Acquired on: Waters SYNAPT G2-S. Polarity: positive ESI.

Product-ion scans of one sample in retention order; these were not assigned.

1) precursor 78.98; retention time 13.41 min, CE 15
BEGIN PEAKS
57.11 (100%)
END PEAKS

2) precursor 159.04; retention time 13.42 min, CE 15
BEGIN PEAKS
60.45 (46%)
72.48 (50%)
72.72 (30%)
77.01 (24%)
79.27 (25%)
85.81 (31%)
113.00 (25%)
117.00 (100%)
131.76 (41%)
159.04 (35%)
END PEAKS

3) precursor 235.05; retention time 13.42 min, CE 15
BEGIN PEAKS
52.50 (10%)
79.05 (8%)
138.95 (100%)
144.89 (10%)
158.06 (9%)
160.04 (8%)
166.97 (9%)
190.98 (13%)
193.30 (8%)
235.05 (8%)
END PEAKS

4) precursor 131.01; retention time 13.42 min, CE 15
BEGIN PEAKS
106.06 (100%)
END PEAKS

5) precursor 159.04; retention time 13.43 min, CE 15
BEGIN PEAKS
76.00 (50%)
78.98 (80%)
89.01 (62%)
93.00 (52%)
111.03 (48%)
113.00 (100%)
115.02 (77%)
130.53 (57%)
131.01 (88%)
157.25 (62%)
END PEAKS

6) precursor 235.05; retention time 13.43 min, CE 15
BEGIN PEAKS
78.98 (33%)
84.08 (25%)
112.10 (42%)
120.94 (22%)
138.95 (100%)
139.94 (28%)
166.13 (23%)
190.98 (54%)
217.05 (32%)
235.05 (65%)
END PEAKS

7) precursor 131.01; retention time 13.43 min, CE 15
BEGIN PEAKS
62.99 (62%)
78.98 (30%)
105.00 (100%)
END PEAKS

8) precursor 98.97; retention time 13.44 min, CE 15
BEGIN PEAKS
54.00 (69%)
58.53 (41%)
60.94 (67%)
67.09 (94%)
70.44 (51%)
80.74 (56%)
84.64 (100%)
85.80 (92%)
END PEAKS

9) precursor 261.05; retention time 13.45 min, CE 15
BEGIN PEAKS
59.18 (63%)
78.98 (53%)
135.94 (80%)
138.95 (65%)
140.96 (63%)
155.27 (73%)
157.99 (69%)
240.61 (100%)
END PEAKS

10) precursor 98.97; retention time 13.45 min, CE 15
BEGIN PEAKS
73.14 (79%)
77.00 (100%)
END PEAKS

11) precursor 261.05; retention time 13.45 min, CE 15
BEGIN PEAKS
117.00 (80%)
120.98 (60%)
122.96 (56%)
126.56 (100%)
138.95 (67%)
144.97 (40%)
146.95 (64%)
158.02 (42%)
162.98 (49%)
218.45 (44%)
END PEAKS

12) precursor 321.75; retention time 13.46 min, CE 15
BEGIN PEAKS
87.09 (68%)
113.11 (52%)
143.11 (41%)
173.13 (42%)
202.09 (100%)
213.18 (56%)
238.10 (74%)
259.40 (58%)
293.14 (41%)
322.15 (42%)
END PEAKS

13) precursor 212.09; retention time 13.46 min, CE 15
BEGIN PEAKS
61.25 (38%)
70.07 (51%)
133.03 (100%)
166.50 (65%)
168.13 (56%)
176.07 (58%)
176.89 (53%)
178.06 (42%)
198.08 (38%)
211.75 (41%)
END PEAKS

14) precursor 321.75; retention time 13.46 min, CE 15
BEGIN PEAKS
87.09 (50%)
97.07 (97%)
130.13 (100%)
202.08 (82%)
238.10 (45%)
239.11 (51%)
282.25 (64%)
307.15 (71%)
319.31 (89%)
322.14 (47%)
END PEAKS

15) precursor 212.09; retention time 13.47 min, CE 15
BEGIN PEAKS
78.98 (100%)
82.30 (22%)
138.95 (29%)
168.91 (35%)
176.07 (27%)
187.94 (21%)
212.18 (21%)
END PEAKS

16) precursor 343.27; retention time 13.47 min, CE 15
BEGIN PEAKS
64.91 (72%)
110.81 (74%)
113.11 (66%)
151.10 (72%)
189.20 (70%)
224.82 (66%)
238.10 (71%)
251.72 (68%)
263.47 (78%)
281.15 (100%)
END PEAKS

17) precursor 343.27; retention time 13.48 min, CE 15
BEGIN PEAKS
113.61 (44%)
156.14 (99%)
159.70 (83%)
202.08 (56%)
237.02 (71%)
238.10 (100%)
240.09 (61%)
240.10 (53%)
266.23 (47%)
283.13 (44%)
END PEAKS

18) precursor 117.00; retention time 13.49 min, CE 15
BEGIN PEAKS
63.35 (44%)
67.15 (67%)
78.44 (96%)
81.84 (44%)
88.68 (85%)
89.45 (35%)
94.81 (100%)
96.79 (47%)
102.40 (40%)
105.26 (47%)
END PEAKS

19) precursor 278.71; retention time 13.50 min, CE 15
BEGIN PEAKS
55.44 (50%)
74.34 (57%)
78.98 (58%)
80.71 (54%)
91.50 (85%)
108.06 (51%)
138.95 (70%)
139.95 (76%)
189.17 (67%)
243.11 (100%)
END PEAKS

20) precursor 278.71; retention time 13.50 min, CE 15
BEGIN PEAKS
74.06 (51%)
113.11 (83%)
116.07 (28%)
138.95 (35%)
161.12 (28%)
190.98 (42%)
202.04 (100%)
238.10 (68%)
245.12 (83%)
261.12 (40%)
END PEAKS

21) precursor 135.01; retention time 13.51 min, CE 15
BEGIN PEAKS
73.45 (53%)
79.71 (74%)
82.79 (51%)
89.23 (58%)
93.17 (65%)
100.54 (53%)
103.74 (50%)
117.00 (100%)
121.85 (79%)
129.57 (98%)
END PEAKS

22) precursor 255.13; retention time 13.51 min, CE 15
BEGIN PEAKS
78.98 (43%)
100.08 (47%)
113.11 (61%)
137.00 (33%)
138.95 (40%)
138.95 (77%)
202.08 (100%)
202.09 (44%)
238.10 (66%)
239.10 (34%)
END PEAKS

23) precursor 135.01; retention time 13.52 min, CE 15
BEGIN PEAKS
54.86 (54%)
55.51 (65%)
64.83 (65%)
64.88 (100%)
66.21 (80%)
68.88 (69%)
105.00 (51%)
END PEAKS

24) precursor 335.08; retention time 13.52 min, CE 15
BEGIN PEAKS
79.05 (22%)
122.95 (45%)
138.95 (100%)
156.96 (60%)
164.96 (31%)
190.97 (49%)
202.97 (19%)
205.03 (20%)
219.01 (32%)
261.05 (54%)
END PEAKS

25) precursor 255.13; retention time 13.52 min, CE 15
BEGIN PEAKS
78.98 (24%)
80.98 (28%)
100.08 (33%)
110.95 (23%)
138.95 (100%)
160.04 (34%)
170.13 (29%)
177.06 (18%)
202.08 (52%)
238.11 (46%)
END PEAKS

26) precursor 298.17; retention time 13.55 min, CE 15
BEGIN PEAKS
60.33 (54%)
76.44 (43%)
92.42 (52%)
100.08 (43%)
118.06 (57%)
119.85 (44%)
120.07 (67%)
202.08 (100%)
238.10 (85%)
245.13 (48%)
END PEAKS

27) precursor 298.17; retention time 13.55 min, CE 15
BEGIN PEAKS
79.98 (30%)
97.84 (31%)
98.97 (33%)
112.10 (36%)
113.11 (100%)
176.09 (29%)
202.08 (70%)
233.72 (43%)
246.67 (42%)
281.14 (43%)
END PEAKS

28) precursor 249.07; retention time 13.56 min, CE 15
BEGIN PEAKS
72.51 (79%)
84.01 (75%)
85.07 (94%)
96.62 (98%)
102.89 (69%)
151.57 (67%)
161.36 (93%)
169.27 (69%)
182.16 (76%)
235.06 (100%)
END PEAKS

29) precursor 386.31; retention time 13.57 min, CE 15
BEGIN PEAKS
70.06 (68%)
84.08 (57%)
113.10 (78%)
113.11 (70%)
152.13 (100%)
156.15 (74%)
192.62 (56%)
302.29 (66%)
356.28 (56%)
376.28 (66%)
END PEAKS

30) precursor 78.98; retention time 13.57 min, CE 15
BEGIN PEAKS
71.53 (100%)
77.27 (88%)
77.31 (94%)
END PEAKS

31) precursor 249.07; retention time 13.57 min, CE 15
BEGIN PEAKS
105.35 (50%)
112.15 (100%)
207.02 (47%)
END PEAKS

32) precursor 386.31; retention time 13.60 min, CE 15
BEGIN PEAKS
87.09 (89%)
119.02 (91%)
156.15 (62%)
182.16 (44%)
216.21 (63%)
218.94 (57%)
259.59 (100%)
263.58 (54%)
281.27 (52%)
359.29 (43%)
END PEAKS

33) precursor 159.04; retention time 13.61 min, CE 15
BEGIN PEAKS
72.34 (28%)
79.03 (21%)
87.02 (40%)
92.37 (40%)
101.00 (42%)
117.00 (100%)
118.80 (46%)
141.03 (23%)
143.34 (29%)
144.02 (22%)
END PEAKS

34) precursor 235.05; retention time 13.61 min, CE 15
BEGIN PEAKS
79.98 (17%)
119.02 (19%)
135.01 (19%)
138.95 (100%)
156.96 (13%)
178.98 (12%)
184.07 (11%)
201.00 (16%)
227.21 (14%)
235.05 (41%)
END PEAKS

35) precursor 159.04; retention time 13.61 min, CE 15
BEGIN PEAKS
57.03 (47%)
82.77 (30%)
87.03 (55%)
104.71 (25%)
111.03 (30%)
115.00 (25%)
115.02 (55%)
117.00 (100%)
119.02 (23%)
131.01 (70%)
END PEAKS

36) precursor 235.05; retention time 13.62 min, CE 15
BEGIN PEAKS
87.09 (14%)
122.95 (29%)
138.95 (88%)
156.95 (24%)
166.94 (11%)
187.51 (16%)
194.97 (26%)
202.68 (14%)
219.04 (22%)
235.05 (100%)
END PEAKS

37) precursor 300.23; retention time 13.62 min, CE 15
BEGIN PEAKS
127.35 (70%)
166.53 (100%)
222.66 (62%)
230.09 (43%)
240.10 (46%)
240.22 (80%)
259.25 (63%)
267.64 (46%)
296.16 (45%)
297.01 (43%)
END PEAKS

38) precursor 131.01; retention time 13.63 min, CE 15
BEGIN PEAKS
78.98 (83%)
87.09 (87%)
97.87 (100%)
END PEAKS

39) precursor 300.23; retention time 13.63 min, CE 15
BEGIN PEAKS
113.11 (100%)
113.77 (54%)
150.08 (36%)
157.15 (51%)
171.44 (42%)
203.09 (77%)
240.10 (50%)
245.45 (39%)
262.05 (53%)
283.13 (36%)
END PEAKS

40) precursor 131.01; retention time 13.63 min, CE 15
BEGIN PEAKS
74.39 (95%)
78.99 (100%)
97.72 (100%)
END PEAKS

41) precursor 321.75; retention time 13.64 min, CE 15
BEGIN PEAKS
97.08 (81%)
98.08 (100%)
99.02 (80%)
103.70 (67%)
167.12 (74%)
174.26 (59%)
275.13 (60%)
278.11 (81%)
306.79 (74%)
314.26 (68%)
END PEAKS

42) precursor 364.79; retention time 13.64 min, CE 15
BEGIN PEAKS
56.05 (85%)
78.98 (78%)
113.11 (100%)
157.10 (74%)
202.08 (90%)
210.41 (66%)
219.60 (65%)
238.10 (77%)
272.70 (69%)
281.14 (72%)
END PEAKS

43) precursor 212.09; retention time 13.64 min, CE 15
BEGIN PEAKS
84.08 (63%)
97.07 (61%)
127.08 (73%)
144.10 (46%)
156.14 (39%)
166.09 (78%)
176.07 (100%)
177.07 (58%)
177.07 (65%)
188.11 (46%)
END PEAKS

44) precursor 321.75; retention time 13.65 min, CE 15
BEGIN PEAKS
82.06 (49%)
87.09 (44%)
99.09 (66%)
111.09 (54%)
113.11 (100%)
202.08 (82%)
234.67 (73%)
281.14 (49%)
290.24 (66%)
306.22 (43%)
END PEAKS

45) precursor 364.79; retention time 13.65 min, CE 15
BEGIN PEAKS
87.09 (88%)
113.10 (100%)
125.07 (73%)
125.11 (34%)
135.01 (28%)
183.63 (34%)
200.99 (30%)
216.21 (55%)
265.99 (30%)
273.24 (36%)
END PEAKS

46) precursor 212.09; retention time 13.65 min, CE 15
BEGIN PEAKS
78.98 (32%)
78.99 (30%)
99.09 (76%)
118.03 (33%)
137.09 (31%)
138.95 (55%)
141.59 (35%)
159.04 (59%)
176.07 (100%)
178.05 (37%)
END PEAKS

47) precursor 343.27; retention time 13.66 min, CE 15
BEGIN PEAKS
84.08 (48%)
86.06 (41%)
113.11 (100%)
119.07 (35%)
140.97 (30%)
146.73 (27%)
186.34 (47%)
242.58 (32%)
294.91 (29%)
328.16 (35%)
END PEAKS

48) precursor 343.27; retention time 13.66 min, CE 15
BEGIN PEAKS
100.08 (29%)
111.09 (54%)
113.11 (100%)
123.09 (28%)
156.14 (27%)
198.85 (42%)
202.08 (61%)
216.21 (32%)
278.20 (57%)
319.73 (38%)
END PEAKS

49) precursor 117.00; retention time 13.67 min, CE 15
BEGIN PEAKS
50.15 (35%)
70.19 (100%)
73.03 (62%)
75.58 (86%)
79.60 (37%)
84.14 (34%)
100.88 (52%)
102.45 (40%)
103.14 (40%)
107.15 (40%)
END PEAKS

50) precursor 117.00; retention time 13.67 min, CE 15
BEGIN PEAKS
54.60 (69%)
83.17 (100%)
99.25 (41%)
END PEAKS

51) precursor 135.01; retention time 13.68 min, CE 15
BEGIN PEAKS
55.71 (45%)
71.72 (31%)
73.81 (59%)
74.66 (35%)
92.38 (32%)
99.27 (97%)
113.59 (66%)
125.96 (92%)
126.30 (100%)
128.78 (35%)
END PEAKS

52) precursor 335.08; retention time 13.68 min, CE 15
BEGIN PEAKS
122.95 (49%)
138.95 (89%)
156.96 (29%)
156.96 (23%)
162.98 (38%)
164.96 (25%)
194.97 (23%)
219.01 (63%)
220.01 (22%)
261.05 (100%)
END PEAKS

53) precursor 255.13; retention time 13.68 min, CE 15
BEGIN PEAKS
100.07 (10%)
113.10 (34%)
117.00 (9%)
132.02 (8%)
138.95 (61%)
139.95 (18%)
149.58 (8%)
157.08 (8%)
202.08 (100%)
255.13 (18%)
END PEAKS

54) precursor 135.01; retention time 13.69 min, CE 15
BEGIN PEAKS
128.11 (100%)
END PEAKS

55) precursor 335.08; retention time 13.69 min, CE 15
BEGIN PEAKS
122.96 (33%)
138.95 (100%)
159.04 (14%)
160.13 (14%)
162.98 (15%)
190.98 (17%)
219.01 (45%)
261.05 (62%)
291.12 (13%)
321.13 (34%)
END PEAKS

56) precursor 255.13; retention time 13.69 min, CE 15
BEGIN PEAKS
70.07 (45%)
78.58 (46%)
113.10 (47%)
113.11 (98%)
122.96 (43%)
138.95 (44%)
138.95 (100%)
159.07 (81%)
202.08 (90%)
238.10 (46%)
END PEAKS

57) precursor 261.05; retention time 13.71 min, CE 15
BEGIN PEAKS
58.42 (70%)
70.07 (67%)
70.08 (64%)
135.01 (55%)
139.38 (63%)
146.96 (100%)
185.03 (58%)
187.86 (79%)
233.58 (94%)
250.89 (64%)
END PEAKS

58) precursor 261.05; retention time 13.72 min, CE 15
BEGIN PEAKS
56.83 (50%)
93.00 (100%)
123.95 (40%)
146.96 (56%)
148.16 (39%)
152.12 (47%)
160.63 (44%)
161.45 (45%)
162.98 (75%)
207.90 (44%)
END PEAKS

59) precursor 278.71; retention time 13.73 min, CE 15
BEGIN PEAKS
97.08 (62%)
99.09 (100%)
100.07 (70%)
121.44 (99%)
137.85 (87%)
142.10 (74%)
143.12 (86%)
172.35 (70%)
178.58 (70%)
202.08 (65%)
END PEAKS

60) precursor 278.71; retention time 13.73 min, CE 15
BEGIN PEAKS
99.09 (47%)
113.10 (67%)
132.12 (46%)
138.95 (100%)
145.02 (62%)
156.96 (51%)
190.98 (60%)
194.97 (46%)
207.08 (43%)
237.01 (44%)
END PEAKS

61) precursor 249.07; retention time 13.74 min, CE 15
BEGIN PEAKS
78.49 (68%)
121.38 (66%)
138.10 (73%)
143.09 (71%)
160.07 (87%)
162.55 (61%)
201.20 (59%)
226.84 (70%)
232.99 (71%)
249.07 (100%)
END PEAKS

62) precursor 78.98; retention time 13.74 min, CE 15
BEGIN PEAKS
72.58 (100%)
END PEAKS

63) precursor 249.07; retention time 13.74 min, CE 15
BEGIN PEAKS
70.06 (58%)
77.31 (50%)
85.48 (63%)
120.10 (100%)
136.44 (74%)
141.81 (53%)
163.09 (50%)
207.10 (71%)
216.11 (53%)
249.07 (80%)
END PEAKS

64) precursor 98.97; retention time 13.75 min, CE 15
BEGIN PEAKS
55.15 (55%)
55.61 (51%)
63.38 (34%)
71.06 (33%)
86.00 (33%)
90.72 (24%)
91.14 (100%)
98.85 (17%)
END PEAKS

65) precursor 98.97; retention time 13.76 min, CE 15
BEGIN PEAKS
72.44 (100%)
END PEAKS

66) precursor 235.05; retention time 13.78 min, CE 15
BEGIN PEAKS
78.20 (22%)
78.98 (31%)
82.06 (21%)
122.96 (16%)
138.95 (100%)
148.97 (16%)
156.96 (35%)
194.97 (17%)
199.06 (20%)
235.05 (43%)
END PEAKS

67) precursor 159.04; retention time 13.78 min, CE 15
BEGIN PEAKS
65.87 (33%)
85.01 (39%)
87.20 (52%)
97.01 (36%)
102.00 (36%)
117.00 (69%)
129.03 (100%)
130.03 (38%)
131.01 (40%)
159.04 (74%)
END PEAKS

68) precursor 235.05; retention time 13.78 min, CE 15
BEGIN PEAKS
78.99 (51%)
113.95 (28%)
138.95 (100%)
139.30 (23%)
156.96 (48%)
161.10 (22%)
182.97 (31%)
188.99 (34%)
203.18 (22%)
235.05 (23%)
END PEAKS

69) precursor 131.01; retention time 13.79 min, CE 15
BEGIN PEAKS
82.54 (52%)
86.74 (38%)
86.99 (100%)
107.21 (56%)
108.33 (30%)
113.00 (44%)
115.62 (67%)
116.75 (52%)
118.94 (41%)
121.66 (32%)
END PEAKS

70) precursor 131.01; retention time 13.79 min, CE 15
BEGIN PEAKS
78.98 (100%)
108.91 (92%)
113.00 (69%)
END PEAKS

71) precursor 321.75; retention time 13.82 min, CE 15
BEGIN PEAKS
78.99 (43%)
119.01 (50%)
184.95 (44%)
202.08 (100%)
231.33 (56%)
236.32 (50%)
245.13 (53%)
278.12 (95%)
279.13 (40%)
310.67 (86%)
END PEAKS

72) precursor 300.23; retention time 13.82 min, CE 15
BEGIN PEAKS
107.09 (100%)
156.96 (39%)
167.99 (35%)
173.17 (54%)
195.61 (45%)
199.19 (38%)
204.08 (45%)
241.23 (42%)
242.22 (39%)
265.21 (41%)
END PEAKS

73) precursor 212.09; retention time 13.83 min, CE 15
BEGIN PEAKS
78.98 (43%)
79.05 (53%)
79.98 (100%)
111.09 (49%)
133.60 (43%)
147.04 (69%)
152.53 (80%)
156.14 (43%)
167.08 (49%)
169.14 (80%)
END PEAKS

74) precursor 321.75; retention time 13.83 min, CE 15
BEGIN PEAKS
87.63 (57%)
97.07 (100%)
113.11 (75%)
147.63 (63%)
174.56 (59%)
221.68 (77%)
245.17 (56%)
265.19 (54%)
278.12 (63%)
281.15 (57%)
END PEAKS

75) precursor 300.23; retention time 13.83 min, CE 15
BEGIN PEAKS
113.10 (62%)
143.14 (42%)
156.15 (100%)
194.86 (45%)
201.00 (42%)
226.15 (78%)
238.10 (57%)
253.16 (41%)
283.20 (53%)
296.87 (45%)
END PEAKS

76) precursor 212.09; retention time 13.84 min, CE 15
BEGIN PEAKS
78.98 (100%)
127.02 (32%)
138.95 (34%)
141.03 (31%)
154.91 (31%)
156.96 (44%)
159.05 (53%)
170.09 (43%)
176.07 (37%)
212.09 (51%)
END PEAKS

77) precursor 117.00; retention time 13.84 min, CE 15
BEGIN PEAKS
51.69 (100%)
65.96 (53%)
70.33 (22%)
71.42 (30%)
74.13 (47%)
80.58 (24%)
87.04 (77%)
88.44 (42%)
101.85 (29%)
117.00 (25%)
END PEAKS

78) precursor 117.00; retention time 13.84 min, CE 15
BEGIN PEAKS
63.76 (100%)
71.84 (96%)
78.86 (52%)
END PEAKS

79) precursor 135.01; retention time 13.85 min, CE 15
BEGIN PEAKS
57.87 (41%)
60.61 (51%)
62.69 (63%)
70.64 (78%)
71.11 (100%)
77.83 (46%)
97.07 (76%)
103.29 (44%)
109.01 (46%)
111.52 (66%)
END PEAKS

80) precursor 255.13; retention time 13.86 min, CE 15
BEGIN PEAKS
78.98 (32%)
138.95 (100%)
156.96 (24%)
176.03 (17%)
196.04 (19%)
202.08 (37%)
204.08 (21%)
214.68 (23%)
231.54 (24%)
238.10 (37%)
END PEAKS

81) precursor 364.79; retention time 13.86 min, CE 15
BEGIN PEAKS
97.08 (66%)
111.09 (37%)
113.11 (100%)
140.59 (40%)
202.08 (38%)
261.05 (42%)
281.15 (46%)
323.74 (43%)
333.18 (56%)
344.95 (47%)
END PEAKS

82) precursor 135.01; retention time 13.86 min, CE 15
BEGIN PEAKS
105.00 (100%)
117.00 (37%)
118.00 (41%)
128.31 (66%)
135.00 (46%)
135.01 (68%)
END PEAKS

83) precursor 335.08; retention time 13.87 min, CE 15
BEGIN PEAKS
79.05 (23%)
122.95 (24%)
138.95 (100%)
139.95 (23%)
164.96 (60%)
190.98 (25%)
201.00 (26%)
219.01 (45%)
220.99 (33%)
261.05 (51%)
END PEAKS

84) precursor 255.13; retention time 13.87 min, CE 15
BEGIN PEAKS
78.98 (60%)
98.10 (39%)
100.08 (47%)
113.95 (42%)
138.95 (44%)
194.97 (46%)
194.97 (46%)
202.08 (39%)
238.10 (100%)
255.12 (52%)
END PEAKS

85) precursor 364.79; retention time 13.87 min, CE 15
BEGIN PEAKS
100.07 (17%)
112.09 (29%)
113.10 (100%)
134.94 (19%)
138.95 (22%)
173.17 (16%)
228.17 (19%)
238.10 (51%)
353.93 (22%)
359.25 (21%)
END PEAKS

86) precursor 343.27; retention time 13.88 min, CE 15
BEGIN PEAKS
53.24 (52%)
113.11 (87%)
143.12 (85%)
156.65 (100%)
166.51 (64%)
174.03 (82%)
261.36 (98%)
267.17 (61%)
276.84 (54%)
334.90 (53%)
END PEAKS

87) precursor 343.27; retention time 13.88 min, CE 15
BEGIN PEAKS
112.38 (26%)
113.11 (100%)
114.11 (24%)
137.11 (33%)
157.33 (31%)
192.10 (22%)
209.70 (21%)
238.11 (21%)
240.22 (28%)
286.22 (28%)
END PEAKS

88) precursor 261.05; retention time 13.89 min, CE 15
BEGIN PEAKS
64.53 (37%)
78.99 (63%)
85.63 (55%)
108.09 (86%)
122.95 (100%)
131.84 (35%)
181.06 (76%)
188.55 (40%)
212.10 (51%)
212.92 (36%)
END PEAKS

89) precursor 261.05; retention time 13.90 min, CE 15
BEGIN PEAKS
55.44 (100%)
78.99 (98%)
143.08 (42%)
157.55 (48%)
159.04 (36%)
162.98 (34%)
209.06 (45%)
226.12 (44%)
235.05 (34%)
250.62 (35%)
END PEAKS

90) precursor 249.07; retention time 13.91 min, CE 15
BEGIN PEAKS
78.98 (77%)
80.86 (87%)
101.36 (83%)
102.65 (70%)
142.71 (83%)
157.87 (74%)
165.44 (68%)
205.14 (77%)
209.85 (72%)
240.50 (100%)
END PEAKS

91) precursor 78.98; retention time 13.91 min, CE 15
BEGIN PEAKS
74.52 (100%)
END PEAKS

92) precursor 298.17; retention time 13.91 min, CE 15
BEGIN PEAKS
70.07 (44%)
135.13 (43%)
156.96 (62%)
184.07 (50%)
202.08 (98%)
238.10 (69%)
239.02 (70%)
240.10 (100%)
259.25 (68%)
281.15 (48%)
END PEAKS

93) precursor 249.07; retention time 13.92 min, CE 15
BEGIN PEAKS
96.08 (100%)
126.10 (94%)
153.22 (40%)
166.13 (89%)
231.14 (80%)
249.07 (63%)
END PEAKS

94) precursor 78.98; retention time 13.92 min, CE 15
BEGIN PEAKS
64.64 (100%)
END PEAKS

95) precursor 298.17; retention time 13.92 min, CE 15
BEGIN PEAKS
99.09 (61%)
113.10 (60%)
152.18 (51%)
154.13 (47%)
156.15 (61%)
238.10 (70%)
240.22 (100%)
280.16 (76%)
281.14 (63%)
298.16 (55%)
END PEAKS

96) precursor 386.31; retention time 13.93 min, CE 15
BEGIN PEAKS
87.09 (77%)
98.55 (61%)
113.10 (100%)
235.00 (68%)
259.95 (69%)
337.91 (55%)
339.54 (98%)
353.30 (56%)
358.80 (89%)
386.31 (62%)
END PEAKS

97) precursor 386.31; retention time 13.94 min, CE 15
BEGIN PEAKS
86.06 (51%)
152.12 (49%)
156.10 (40%)
190.11 (35%)
200.91 (100%)
218.94 (35%)
220.13 (37%)
252.19 (36%)
307.23 (55%)
386.31 (64%)
END PEAKS

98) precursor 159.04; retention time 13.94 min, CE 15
BEGIN PEAKS
56.07 (50%)
73.59 (66%)
85.01 (76%)
100.64 (50%)
101.00 (99%)
105.34 (53%)
113.00 (59%)
115.00 (51%)
117.00 (100%)
117.99 (85%)
END PEAKS

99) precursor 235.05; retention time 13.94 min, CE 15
BEGIN PEAKS
100.08 (14%)
113.10 (26%)
118.08 (33%)
120.94 (13%)
138.95 (100%)
139.95 (16%)
160.04 (20%)
189.00 (37%)
190.98 (23%)
227.94 (34%)
END PEAKS

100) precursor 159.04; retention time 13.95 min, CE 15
BEGIN PEAKS
78.98 (42%)
79.06 (27%)
99.03 (42%)
101.00 (61%)
114.00 (30%)
115.02 (19%)
117.00 (100%)
132.65 (26%)
133.06 (20%)
143.94 (25%)
END PEAKS

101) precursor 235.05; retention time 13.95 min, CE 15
BEGIN PEAKS
113.11 (27%)
120.94 (29%)
138.95 (76%)
139.95 (23%)
140.96 (24%)
147.05 (27%)
148.97 (31%)
156.96 (31%)
164.97 (22%)
235.05 (100%)
END PEAKS

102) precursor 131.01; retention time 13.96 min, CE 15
BEGIN PEAKS
54.30 (34%)
58.06 (48%)
58.52 (48%)
71.58 (81%)
74.75 (34%)
84.04 (36%)
86.31 (40%)
92.19 (100%)
106.18 (96%)
106.59 (82%)
END PEAKS

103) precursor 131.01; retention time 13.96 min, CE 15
BEGIN PEAKS
61.69 (48%)
62.99 (100%)
64.94 (38%)
70.94 (29%)
71.36 (27%)
78.98 (29%)
89.97 (34%)
97.01 (53%)
131.01 (29%)
END PEAKS

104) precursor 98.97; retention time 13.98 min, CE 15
BEGIN PEAKS
50.11 (50%)
59.18 (98%)
60.98 (92%)
75.85 (85%)
84.45 (52%)
86.20 (85%)
89.71 (100%)
91.09 (49%)
96.49 (98%)
96.63 (48%)
END PEAKS

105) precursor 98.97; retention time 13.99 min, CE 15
BEGIN PEAKS
50.21 (45%)
56.22 (100%)
66.00 (45%)
71.64 (64%)
END PEAKS

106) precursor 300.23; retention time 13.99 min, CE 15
BEGIN PEAKS
50.60 (100%)
76.39 (55%)
119.96 (37%)
122.06 (38%)
138.95 (44%)
151.96 (40%)
163.83 (34%)
177.44 (34%)
238.11 (46%)
281.25 (39%)
END PEAKS

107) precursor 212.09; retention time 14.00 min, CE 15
BEGIN PEAKS
113.10 (100%)
117.00 (59%)
125.11 (61%)
131.48 (37%)
141.03 (37%)
144.04 (37%)
155.14 (37%)
159.05 (39%)
179.31 (41%)
196.13 (47%)
END PEAKS

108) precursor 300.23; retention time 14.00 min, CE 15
BEGIN PEAKS
87.09 (69%)
97.08 (62%)
111.09 (47%)
118.09 (100%)
140.96 (51%)
147.04 (43%)
162.98 (64%)
201.60 (47%)
265.90 (47%)
284.16 (68%)
END PEAKS

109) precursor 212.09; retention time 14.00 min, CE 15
BEGIN PEAKS
69.92 (31%)
78.98 (49%)
80.98 (100%)
103.02 (32%)
113.95 (38%)
134.02 (36%)
143.30 (33%)
147.04 (41%)
195.12 (48%)
202.08 (31%)
END PEAKS

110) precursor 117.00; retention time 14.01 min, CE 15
BEGIN PEAKS
58.01 (59%)
59.41 (48%)
67.29 (34%)
68.58 (34%)
83.63 (49%)
90.39 (38%)
95.64 (57%)
96.67 (33%)
107.47 (100%)
113.27 (63%)
END PEAKS

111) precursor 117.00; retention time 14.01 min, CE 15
BEGIN PEAKS
74.88 (95%)
83.33 (100%)
106.68 (86%)
END PEAKS

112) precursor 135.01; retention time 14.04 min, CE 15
BEGIN PEAKS
64.08 (33%)
71.29 (100%)
78.98 (20%)
84.29 (21%)
90.50 (38%)
93.32 (26%)
103.21 (35%)
104.74 (23%)
111.26 (41%)
117.41 (23%)
END PEAKS

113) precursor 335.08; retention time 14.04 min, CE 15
BEGIN PEAKS
122.95 (33%)
138.95 (100%)
156.96 (31%)
164.96 (72%)
190.98 (41%)
194.97 (19%)
201.00 (28%)
202.98 (27%)
219.01 (51%)
261.05 (81%)
END PEAKS

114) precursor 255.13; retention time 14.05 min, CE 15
BEGIN PEAKS
70.20 (27%)
78.98 (30%)
118.09 (29%)
138.95 (24%)
156.96 (41%)
178.05 (32%)
202.08 (100%)
232.66 (21%)
238.10 (57%)
239.11 (30%)
END PEAKS

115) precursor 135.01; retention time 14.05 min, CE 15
BEGIN PEAKS
119.99 (26%)
135.01 (100%)
END PEAKS

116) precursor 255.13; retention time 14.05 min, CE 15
BEGIN PEAKS
100.08 (37%)
118.09 (30%)
138.03 (28%)
138.95 (42%)
155.60 (43%)
157.13 (53%)
167.97 (48%)
202.09 (100%)
238.10 (53%)
255.13 (33%)
END PEAKS

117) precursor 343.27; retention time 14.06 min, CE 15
BEGIN PEAKS
83.48 (66%)
87.09 (55%)
114.31 (57%)
158.54 (54%)
165.12 (100%)
173.17 (56%)
186.09 (54%)
199.18 (53%)
204.64 (60%)
266.54 (58%)
END PEAKS

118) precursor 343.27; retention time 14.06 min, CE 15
BEGIN PEAKS
86.12 (45%)
111.09 (79%)
113.11 (77%)
202.08 (100%)
281.15 (66%)
289.18 (47%)
304.57 (84%)
313.20 (71%)
328.16 (62%)
343.28 (88%)
END PEAKS
